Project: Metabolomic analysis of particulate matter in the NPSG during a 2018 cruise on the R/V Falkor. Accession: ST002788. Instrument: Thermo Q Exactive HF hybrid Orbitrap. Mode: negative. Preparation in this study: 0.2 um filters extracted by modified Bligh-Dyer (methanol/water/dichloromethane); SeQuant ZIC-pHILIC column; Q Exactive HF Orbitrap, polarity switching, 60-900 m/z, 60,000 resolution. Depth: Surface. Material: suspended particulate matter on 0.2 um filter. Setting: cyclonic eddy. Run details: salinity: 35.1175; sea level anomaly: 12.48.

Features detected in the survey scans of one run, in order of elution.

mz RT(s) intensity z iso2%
165.078 1019 1.3e5 - -
289.129 1019 1.0e5 - -
151.051 1019 9.6e4 - -
130.040 1020 6.0e5 - -
118.040 1020 5.7e5 - -
138.066 1020 3.6e5 - -
152.046 1020 2.6e5 - -
96.008 1020 2.4e5 - -
113.035 1020 2.4e5 - -
160.051 1020 2.2e5 - -
146.035 1020 2.1e5 - -
166.061 1020 2.0e5 - -
138.030 1020 1.9e5 - -
185.082 1020 1.7e5 - -
174.940 1020 1.6e5 - -
134.071 1020 1.5e5 - -
174.067 1020 1.4e5 - -
178.062 1020 1.3e5 - -
228.089 1020 1.2e5 - -
72.008 1020 8.5e4 - -
60.979 1020 1.5e5 - -
60.974 1020 1.4e5 - -
245.103 1020 8.9e4 - -
117.019 1023 1.0e5 - -
129.091 1024 1.2e5 - -
213.149 1024 1.1e5 - -
171.138 1024 1.0e5 - -
227.350 1025 2.0e5 - -
219.087 1025 9.1e4 - -
256.947 1025 8.1e4 - -
107.024 1026 5.9e5 - -
66.009 1026 5.3e5 - -
133.051 1026 5.1e5 - -
82.040 1026 4.1e5 - -
121.040 1026 4.1e5 - -
110.035 1026 4.0e5 - -
93.008 1026 3.6e5 - -
177.077 1026 3.5e5 - -
102.988 1026 3.5e5 - -
125.035 1026 3.4e5 - -
111.055 1026 3.4e5 - -
90.009 1026 3.2e5 - -
189.078 1026 3.2e5 - -
108.019 1026 3.0e5 - -
149.046 1026 2.9e5 - -
202.073 1026 2.5e5 - -
116.024 1026 2.2e5 - -
164.046 1026 2.0e5 - -
123.019 1026 1.7e5 - -
135.055 1026 1.6e5 - -
193.073 1026 1.6e5 - -
94.029 1026 1.5e5 - -
100.039 1026 1.3e5 - -
135.030 1026 1.2e5 - -
85.028 1026 1.1e5 - -
184.062 1026 1.0e5 - -
158.008 1026 7.7e4 - -
173.082 1027 1.9e5 - -
259.119 1027 1.0e5 - -
136.076 1027 9.4e4 - -
97.040 1028 3.0e5 - -
172.062 1028 2.1e5 - -
69.008 1028 2.0e5 - -
67.029 1028 2.0e5 - -
190.073 1028 1.9e5 - -
166.061 1028 1.7e5 - -
108.056 1028 1.3e5 - -
139.050 1028 1.2e5 - -
191.093 1028 1.1e5 - -
110.024 1028 9.2e4 - -
60.957 1029 2.8e5 - -
166.054 1029 8.5e4 - -
60.974 1030 1.6e5 - -
89.013 1030 1.3e5 - -
277.130 1030 1.1e5 - -
96.911 1030 8.9e4 - -
60.979 1031 1.2e5 - -
60.870 1035 5.5e5 - -
61.027 1035 2.3e5 - -
140.046 1035 9.2e4 - -
61.011 1038 1.2e5 - -
243.124 1038 1.0e5 - -
129.018 1040 9.7e4 - -
147.030 1040 7.3e4 - -
138.030 1040 1.5e5 - -
94.004 1040 9.6e4 - -
61.027 1041 2.8e5 - -
69.008 1041 1.6e5 - -
135.067 1041 8.7e4 - -
259.119 1042 1.3e5 - -
110.043 1042 1.3e5 - -
96.911 1042 9.0e4 - -
84.027 1042 8.0e4 - -
166.061 1043 1.3e5 - -
133.059 1043 8.9e4 - -
96.976 1043 8.1e4 - -
123.055 1044 4.0e5 - -
116.933 1044 1.6e5 - -
116.024 1044 1.6e5 - -
134.071 1044 1.5e5 - -
